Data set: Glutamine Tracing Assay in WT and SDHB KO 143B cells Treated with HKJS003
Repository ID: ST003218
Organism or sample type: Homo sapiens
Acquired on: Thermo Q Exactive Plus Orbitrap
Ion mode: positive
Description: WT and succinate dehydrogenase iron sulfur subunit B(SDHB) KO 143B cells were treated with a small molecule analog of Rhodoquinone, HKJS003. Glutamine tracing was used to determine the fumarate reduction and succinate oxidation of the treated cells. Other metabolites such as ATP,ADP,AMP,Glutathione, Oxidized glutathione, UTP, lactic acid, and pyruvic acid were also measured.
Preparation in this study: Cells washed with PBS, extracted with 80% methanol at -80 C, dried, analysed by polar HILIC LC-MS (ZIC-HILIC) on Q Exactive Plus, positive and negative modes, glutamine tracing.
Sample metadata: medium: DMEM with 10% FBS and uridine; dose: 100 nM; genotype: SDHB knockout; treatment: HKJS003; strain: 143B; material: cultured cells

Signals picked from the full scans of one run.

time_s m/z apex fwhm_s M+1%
346 79.042 2.5e5 17 -
346 86.091 2.1e5 14 -
346 150.045 1.3e5 7 -
346 105.050 1.3e5 14 -
346 118.073 1.2e5 13 -
346 86.107 1.2e5 13 -
346 118.070 1.2e5 13 -
346 371.163 7.9e4 77 -
346 333.300 7.6e4 85 -
346 399.250 6.4e4 73 -
346 205.120 5.9e4 24 -
346 732.554 5.8e4 10 -
347 150.052 4.3e5 11 -
347 150.053 3.8e5 14 -
347 172.040 2.2e5 11 -
347 235.165 2.1e5 11 -
347 150.067 2.1e5 13 -
347 250.064 1.1e5 14 -
347 357.147 1.1e5 24 -
348 90.092 5.9e5 92 -
348 119.084 4.1e5 17 -
348 170.081 3.0e5 9 -
348 257.147 2.9e5 9 -
348 140.068 2.7e5 16 -
348 70.066 2.7e5 30 -
348 141.114 1.6e5 98 -
348 143.082 1.5e5 11 -
348 86.102 1.4e5 17 -
348 312.111 1.3e5 14 -
348 258.109 1.1e5 17 -
348 73.077 1.0e5 16 -
348 91.055 1.0e5 40 -
348 156.042 1.0e5 10 -
348 252.049 9.9e4 26 -
348 160.076 9.2e4 13 -
348 337.144 8.1e4 11 -
348 175.108 5.9e4 16 -
350 159.092 6.1e5 14 10
350 132.081 5.6e5 13 -
350 144.081 5.3e5 14 -
350 134.031 1.7e5 13 -
350 126.066 1.5e5 16 -
350 105.037 1.4e5 14 -
350 206.095 1.4e5 14 -
350 85.011 1.2e5 19 -
350 191.085 1.1e5 13 -
350 142.065 1.0e5 10 -
350 100.022 9.7e4 9 -
350 219.080 9.5e4 24 -
350 127.087 8.5e4 114 -
350 189.067 8.5e4 14 -
350 248.124 7.1e4 16 -
350 301.151 6.4e4 10 -
351 139.050 6.4e5 6 -
351 118.066 5.5e5 13 -
351 194.022 5.1e5 19 -
351 243.053 3.5e5 13 -
351 189.087 3.0e5 19 -
351 170.060 2.3e5 14 -
351 118.080 2.2e5 19 -
351 118.077 1.9e5 10 -
351 280.139 1.4e5 33 -
351 236.073 1.2e5 24 -
351 105.001 9.3e4 13 -
351 101.071 7.3e4 19 -
351 344.228 7.0e4 20 -
351 170.096 6.2e4 58 -
351 105.053 5.6e4 10 -
353 178.074 3.7e5 14 -
353 118.105 1.2e5 14 -
353 143.073 1.1e5 11 -
353 172.061 7.8e4 10 -
353 200.165 5.0e4 23 -
353 424.363 4.8e4 7 -
353 213.054 4.8e4 11 -
354 248.149 4.8e5 14 10
354 234.054 2.3e5 13 -
354 188.078 1.1e5 10 -
354 84.045 1.1e5 36 -
354 286.661 7.6e4 16 -
354 240.124 6.9e4 10 -
354 265.035 6.5e4 13 -
354 139.087 6.3e4 19 -
354 131.156 5.7e4 19 -
356 211.069 2.1e5 13 -
356 176.038 1.6e5 12 -
356 136.077 1.4e5 12 -
356 195.095 1.0e5 10 -
356 570.458 7.1e4 79 -
356 391.284 6.3e4 48 -
356 264.125 5.4e4 26 -
356 119.087 5.1e4 6 -
356 171.077 4.8e4 9 -
356 161.092 4.5e4 16 -
357 198.105 3.6e5 17 -
357 220.087 2.1e5 14 -
357 253.119 1.2e5 22 -
357 229.071 5.3e4 12 -
357 166.107 4.7e4 10 -
357 445.165 4.2e4 16 -
